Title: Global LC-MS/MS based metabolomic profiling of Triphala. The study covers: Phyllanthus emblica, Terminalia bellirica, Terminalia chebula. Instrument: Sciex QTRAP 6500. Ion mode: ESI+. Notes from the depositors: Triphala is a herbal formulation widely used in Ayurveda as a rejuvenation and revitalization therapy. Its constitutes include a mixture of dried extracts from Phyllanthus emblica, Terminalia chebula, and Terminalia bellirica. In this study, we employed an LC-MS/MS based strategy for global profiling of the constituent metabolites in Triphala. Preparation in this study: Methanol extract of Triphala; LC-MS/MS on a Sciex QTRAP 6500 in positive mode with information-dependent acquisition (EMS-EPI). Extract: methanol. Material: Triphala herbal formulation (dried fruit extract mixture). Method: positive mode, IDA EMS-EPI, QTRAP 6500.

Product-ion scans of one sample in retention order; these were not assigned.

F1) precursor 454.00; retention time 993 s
mz, rel_int
127.80, 5
128.83, 12
143.92, 9
144.81, 8
172.80, 27
173.79, 10
201.71, 5
215.77, 21
216.73, 7
217.82, 6
218.78, 3
228.77, 4
229.81, 3
245.78, 4
246.73, 8
274.68, 21
290.63, 10
318.65, 94
319.69, 5
338.89, 3
363.65, 100
379.54, 8
408.71, 25

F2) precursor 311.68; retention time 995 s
mz, rel_int
58.88, 50
68.99, 7
70.68, 5
72.91, 100
74.90, 10
80.91, 6
86.93, 5
96.98, 31
98.86, 10
113.01, 10
114.94, 6
127.06, 43
127.80, 3
129.03, 12
143.20, 9
157.23, 4
171.13, 15
178.96, 6
185.15, 8
199.10, 18
213.04, 6
227.23, 11
241.21, 11
245.33, 3
255.23, 6
282.98, 11
309.01, 28
311.87, 21

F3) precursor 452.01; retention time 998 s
mz, rel_int
126.79, 1
128.89, 1
141.88, 1
143.82, 1
170.91, 4
172.90, 5
199.92, 1
213.72, 5
214.79, 2
226.67, 1
243.75, 1
244.71, 3
272.64, 3
283.02, 1
288.55, 4
289.68, 1
311.16, 1
316.72, 18
317.79, 2
329.75, 1
359.92, 1
361.68, 14
377.62, 1
393.01, 1
406.62, 6
410.96, 4
443.37, 1
451.67, 100

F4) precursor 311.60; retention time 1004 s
mz, rel_int
58.84, 38
66.79, 4
68.85, 9
72.87, 100
74.82, 8
94.88, 3
96.96, 33
98.98, 22
111.04, 6
127.08, 44
129.07, 3
143.05, 5
157.18, 10
171.18, 9
185.22, 4
199.14, 3
227.15, 7
241.17, 15
255.14, 6
269.23, 7
309.00, 10

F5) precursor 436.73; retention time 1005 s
mz, rel_int
58.80, 11
70.85, 4
72.75, 8
82.94, 5
84.94, 6
94.91, 7
96.93, 16
98.94, 5
108.96, 5
112.94, 13
155.19, 4
283.18, 12
297.22, 4
301.06, 5
311.11, 3
339.20, 100
357.24, 12
380.31, 3
383.76, 4
395.27, 44
413.34, 4
419.16, 4
428.14, 8
437.10, 11

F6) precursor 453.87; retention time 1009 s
mz, rel_int
128.80, 3
143.86, 3
144.91, 2
172.86, 6
190.92, 1
199.76, 1
201.84, 1
215.76, 7
216.77, 1
218.88, 2
244.76, 1
246.78, 3
273.81, 1
274.69, 4
290.65, 2
318.65, 15
319.50, 1
363.65, 22
379.62, 2
408.67, 8
453.59, 100

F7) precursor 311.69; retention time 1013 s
mz, rel_int
58.83, 45
68.98, 8
70.92, 5
72.90, 100
74.88, 14
80.69, 5
84.84, 10
94.82, 7
96.94, 24
98.88, 27
110.97, 4
115.17, 3
127.05, 47
127.48, 3
128.99, 9
143.06, 5
157.08, 3
171.13, 13
183.05, 4
185.17, 8
199.08, 5
213.16, 12
227.12, 5
241.32, 7
255.24, 11
259.32, 7
290.94, 6
308.93, 5

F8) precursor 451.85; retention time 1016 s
mz, rel_int
126.86, 2
141.89, 3
142.81, 1
170.85, 9
172.86, 4
199.76, 1
203.04, 1
213.74, 7
214.79, 2
215.74, 2
216.94, 1
227.76, 2
238.89, 1
242.70, 1
244.69, 4
271.71, 2
272.68, 3
288.61, 1
316.67, 17
317.72, 1
351.36, 1
361.69, 16
405.84, 1
406.70, 3
410.89, 2
431.16, 1
433.76, 1
451.60, 100

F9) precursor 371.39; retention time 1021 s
mz, rel_int
58.82, 4
72.88, 27
127.06, 10
222.94, 3
248.96, 4
250.91, 7
266.90, 9
268.90, 4
311.13, 55
354.96, 100
371.05, 63

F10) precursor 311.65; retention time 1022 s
mz, rel_int
58.88, 29
68.81, 7
70.81, 5
72.88, 100
74.87, 6
82.93, 5
96.94, 17
98.99, 28
108.96, 5
110.98, 5
127.06, 32
129.23, 6
143.20, 4
157.14, 10
171.13, 5
185.07, 3
241.01, 4
309.11, 18
311.99, 6

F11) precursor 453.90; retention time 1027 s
mz, rel_int
128.86, 3
143.78, 2
144.86, 2
172.85, 5
173.79, 1
215.77, 5
217.68, 1
218.77, 1
229.78, 1
244.76, 1
245.76, 2
246.66, 4
273.72, 2
274.70, 4
289.71, 1
290.67, 1
318.70, 13
319.77, 1
363.68, 17
379.62, 1
408.69, 4
413.02, 1
453.61, 100

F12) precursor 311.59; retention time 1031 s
mz, rel_int
58.82, 34
72.91, 100
74.77, 9
83.00, 5
84.86, 5
94.61, 4
96.88, 30
98.91, 30
111.06, 4
114.94, 4
127.07, 51
140.60, 4
143.08, 6
157.21, 8
171.10, 5
185.11, 3
199.08, 11
213.16, 7
227.18, 7
241.21, 4
255.24, 5
269.10, 4
283.08, 8
308.90, 13
